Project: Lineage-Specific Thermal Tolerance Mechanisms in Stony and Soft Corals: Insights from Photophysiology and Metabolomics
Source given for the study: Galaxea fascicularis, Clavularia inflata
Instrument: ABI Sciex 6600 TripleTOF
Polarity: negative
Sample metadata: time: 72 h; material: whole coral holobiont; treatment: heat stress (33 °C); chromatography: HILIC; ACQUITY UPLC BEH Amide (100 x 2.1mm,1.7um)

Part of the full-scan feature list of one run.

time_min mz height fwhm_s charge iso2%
4.93 225.026 5.1e5 7 - -
4.94 87.020 4.8e6 5 - -
4.94 327.093 7.0e5 5 - -
4.94 481.166 6.0e5 4 - -
4.94 557.152 5.8e5 4 - -
4.95 106.041 6.9e6 120 - -
4.95 233.114 1.6e6 4 - -
4.95 382.097 6.4e5 3 - -
4.96 79.030 4.8e6 11 - -
4.96 211.098 3.9e6 4 1 -
4.96 167.108 3.3e6 4 - -
4.96 112.015 3.3e6 7 - -
4.96 442.106 9.5e5 5 - -
4.96 299.006 8.9e5 23 - -
4.96 458.083 8.1e5 5 1 -
4.97 144.030 3.7e6 11 - -
4.97 197.808 3.6e6 3 - -
4.97 128.035 3.2e6 13 - -
4.97 195.811 3.0e6 3 - -
4.97 82.030 3.0e6 18 - -
4.97 199.805 1.8e6 3 - -
4.97 215.129 1.0e6 4 - -
4.98 367.105 9.4e6 8 1 3
4.98 146.046 7.0e6 11 1 -
4.98 87.020 4.6e6 3 - -
4.98 98.025 3.5e6 76 - -
4.99 156.030 4.2e6 11 - -
4.99 366.109 2.5e6 8 - -
4.99 116.035 1.7e6 13 - -
4.99 117.021 1.4e6 12 - -
4.99 303.156 5.6e5 4 - -
4.99 365.090 5.5e5 9 - -
5.01 176.056 9.0e6 4 1 -
5.01 101.024 4.8e6 5 1 -
5.01 82.041 4.3e6 28 - -
5.01 286.078 3.0e6 6 1 16
5.01 302.056 1.4e6 6 - -
5.01 444.068 1.0e6 6 1 -
5.01 324.130 6.8e5 4 - -
5.01 460.045 5.7e5 6 - -
